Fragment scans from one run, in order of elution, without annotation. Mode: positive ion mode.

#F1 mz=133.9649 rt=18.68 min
68.9812	4
69.9829	8
71.9293	5
85.9453	3
87.9581	3
88.9687	7
89.9698	12
101.0075	16
101.9324	5
102.0101	100
110.9403	4
118.9407	4
133.9613	24

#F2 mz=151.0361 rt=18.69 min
72.9354	4
74.9314	7
84.9595	6
86.9625	27
88.9641	4
88.9987	30
90.9794	9
94.8986	4
103.0142	100
104.9422	8
106.9816	11
107.0093	7
116.9300	9
119.0080	31
122.9500	5
133.0265	19
134.9437	4

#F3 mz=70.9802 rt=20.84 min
70.9811	20
71.0495	100
71.0933	1

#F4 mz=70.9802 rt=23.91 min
52.3395	2
68.9664	24
70.9806	100

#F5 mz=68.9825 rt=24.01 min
69.1453	100

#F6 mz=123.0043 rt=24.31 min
62.9836	8
64.9979	4
68.9843	6
90.9025	4
94.9547	2
94.9860	2
95.0076	45
102.9697	10
104.9377	8
104.9632	11
104.9918	3
105.0171	1
123.0045	100

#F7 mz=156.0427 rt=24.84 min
62.9817	58
68.9825	29
78.9862	40
79.9830	45
94.9630	14
96.9771	38
100.9495	9
107.9514	16
110.9277	26
110.9707	26
112.0539	89
126.9641	36
156.0437	100

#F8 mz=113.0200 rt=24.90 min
67.9749	8
68.9987	5
75.0006	4
76.9641	8
76.9939	5
84.9600	26
94.9380	4
95.0088	52
98.9538	13
98.9720	9
102.9591	13
103.9553	4
104.9340	3
105.0013	3
113.0192	100

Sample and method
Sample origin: Mus musculus
Mass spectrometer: 6545 Q-TOF LC/MS
Run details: health: ARDS model; extract: chloroform-methanol-water (1:3:1); material: bronchoalveolar lavage fluid; latitude and longitude as deposited: 40.00 N, 83.02 W; treatment: sham (no EV treatment)
Study: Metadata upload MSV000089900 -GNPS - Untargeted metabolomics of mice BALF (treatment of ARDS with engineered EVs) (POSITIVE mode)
